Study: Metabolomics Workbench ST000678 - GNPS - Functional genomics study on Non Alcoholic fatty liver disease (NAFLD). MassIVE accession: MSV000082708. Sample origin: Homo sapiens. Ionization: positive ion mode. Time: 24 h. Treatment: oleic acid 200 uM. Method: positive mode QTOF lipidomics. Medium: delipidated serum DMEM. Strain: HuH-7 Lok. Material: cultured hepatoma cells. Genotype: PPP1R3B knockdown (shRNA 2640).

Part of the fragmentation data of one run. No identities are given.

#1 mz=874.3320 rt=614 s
857.750/165
856.742/214
605.539/91
604.537/257
603.527/368
602.521/716
601.518/341
577.509/383
576.505/1000
575.498/757
574.490/848
573.487/405
549.480/75
548.473/85

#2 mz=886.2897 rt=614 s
886.295/1000
869.749/218
868.747/195
614.521/194
613.892/218
587.501/218
586.486/296
581.833/405
576.505/440
575.501/226
564.511/277
563.502/281
562.493/394
561.489/260

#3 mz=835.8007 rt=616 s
590.521/285
578.521/312
577.518/147
576.506/515
575.504/236
564.506/992
563.502/493
562.490/462
561.485/217
550.489/598
549.487/312
538.490/138
536.474/1000
535.471/588

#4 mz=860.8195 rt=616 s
843.742/210
615.533/74
603.532/489
601.518/211
589.516/807
587.503/113
577.518/53
575.501/810
573.486/53
563.502/386
561.485/1000
549.487/107
535.470/77
339.289/62

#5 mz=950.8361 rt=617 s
947.760/56
933.782/442
915.772/40
651.525/549
650.521/479
649.517/140
605.540/946
604.537/1000
603.533/431
340.292/66
339.289/64
312.240/68
311.237/64
293.225/36

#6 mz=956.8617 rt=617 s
956.856/1000
674.526/15
673.501/17
627.520/13
604.543/15
102.128/354
88.114/31

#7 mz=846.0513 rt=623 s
603.529/982
591.553/304
591.523/130
577.530/270
577.503/1000
576.530/129
576.496/129
575.494/615
573.494/128
563.539/127
563.515/85
563.494/757
547.512/251
547.478/869

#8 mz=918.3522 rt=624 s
918.351/867
915.410/20
615.896/13
614.898/218
613.890/1000
612.885/213
611.927/16
611.879/11

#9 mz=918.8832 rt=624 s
615.896/43
614.895/581
613.890/1000
612.885/92
605.547/11
88.113/95

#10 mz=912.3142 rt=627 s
912.315/1000
895.777/268
627.530/212
613.519/553
611.879/104
610.868/129
609.863/203
608.858/217
607.852/197
603.533/799
601.519/65
591.535/89
589.518/750
339.288/138

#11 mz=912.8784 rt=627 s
895.776/350
894.862/66
877.759/79
641.544/69
639.534/60
627.533/259
615.533/72
613.518/744
603.534/1000
591.535/150
589.518/899
339.289/174
289.251/71
275.236/69

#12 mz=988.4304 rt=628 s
988.428/1000
971.845/47
971.812/39
906.770/177
906.727/50
905.746/32
689.555/37
667.561/49
665.566/29
651.540/34
643.568/127
641.551/92
339.283/31
88.113/135

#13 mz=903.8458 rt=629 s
886.788/447
632.560/115
630.548/210
629.542/154
606.544/560
605.541/669
604.533/1000
603.527/885
602.523/465
601.518/117
580.528/280
579.525/421
578.521/348
577.514/185

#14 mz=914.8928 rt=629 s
897.791/238
896.878/121
650.644/91
643.565/63
632.633/247
629.550/200
627.528/61
617.550/118
615.535/1000
603.535/491
601.518/104
591.530/89
589.519/243
575.501/50

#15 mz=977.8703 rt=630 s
960.812/852
678.555/770
677.551/355
656.568/207
654.554/230
650.523/273
649.516/135
632.570/1000
631.566/602
630.552/354
629.552/193
604.539/422
603.534/288
339.288/142

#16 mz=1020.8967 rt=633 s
1003.773/79
1003.719/1000
1003.667/79
961.784/156
961.721/233
960.755/557
881.744/74
679.589/65
604.551/308
578.521/181
577.526/60
552.511/88
136.064/98
88.111/208

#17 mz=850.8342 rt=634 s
848.062/19
833.758/33
605.551/83
579.533/67
577.518/1000
575.681/13
551.502/791
549.488/143
523.473/16
313.274/15
265.253/19
239.237/25

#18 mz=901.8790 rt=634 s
885.789/54
884.778/52
628.538/54
627.533/21
604.539/49
603.534/1000
602.521/102
601.518/53
578.522/227
577.519/128
575.503/13
339.290/26
289.252/14
265.252/21

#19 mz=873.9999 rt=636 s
604.579/235
604.535/1000
603.532/289
603.514/391
602.522/325
591.559/143
591.527/870
577.503/141
575.503/864
575.489/605
574.479/276
573.493/211
550.486/287
549.493/172

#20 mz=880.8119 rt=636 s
880.813/1000
863.788/22
609.559/7
608.552/10
607.550/79
606.544/106
605.539/73
604.536/30
581.531/137
580.528/255
579.524/196
578.522/83
577.516/24

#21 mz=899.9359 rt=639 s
883.776/374
882.772/386
882.725/327
628.536/226
627.534/213
604.546/271
603.538/1000
602.515/258
601.521/738
600.485/242
577.515/793
576.530/372
576.495/470
575.506/561

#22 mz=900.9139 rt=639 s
897.924/28
883.770/211
865.767/43
631.567/52
629.548/70
627.534/239
603.534/456
601.519/708
577.519/1000
575.504/77
339.290/73
313.275/53
289.253/63
271.242/46

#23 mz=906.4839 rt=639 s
889.805/67
888.800/40
633.562/30
632.561/75
631.555/54
607.545/465
606.544/1000
605.540/877
604.537/387
603.534/82
581.529/24
580.526/71
579.526/79
578.520/49

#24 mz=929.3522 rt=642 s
912.810/246
911.807/160
656.570/182
655.567/262
631.567/88
630.555/542
629.550/1000
605.551/75
604.539/382
603.535/675
601.520/61
578.523/226
577.520/409
339.290/77

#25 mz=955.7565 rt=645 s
938.823/1000
920.815/285
656.568/945
655.564/681
632.569/460
631.566/286
630.554/257
629.550/152
628.538/174
604.537/740
603.533/604
578.522/174
339.290/154
317.284/161

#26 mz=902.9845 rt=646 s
899.932/21
885.791/124
631.565/28
629.551/93
605.547/31
604.543/35
603.533/1000
601.610/19
601.519/48
579.534/122
577.519/97
575.504/27
339.290/36
265.253/44

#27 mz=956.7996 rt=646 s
939.829/1000
921.818/180
657.574/976
656.569/807
655.565/264
633.573/803
632.570/758
631.564/337
629.543/253
628.537/205
605.541/445
604.538/514
603.534/181
578.523/213

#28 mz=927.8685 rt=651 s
910.794/232
657.577/39
656.562/42
655.565/37
629.576/43
629.537/43
628.534/432
627.535/283
604.533/1000
603.532/570
340.294/56
339.294/45
289.251/70
271.241/50

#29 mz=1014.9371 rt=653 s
1014.937/1000
102.129/165
88.113/11

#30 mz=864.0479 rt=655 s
846.798/284
605.535/31
604.534/113
603.531/38
592.569/65
591.549/56
590.557/1000
589.552/384
578.520/290
577.516/139
576.499/63
575.506/38
564.537/890
563.531/507
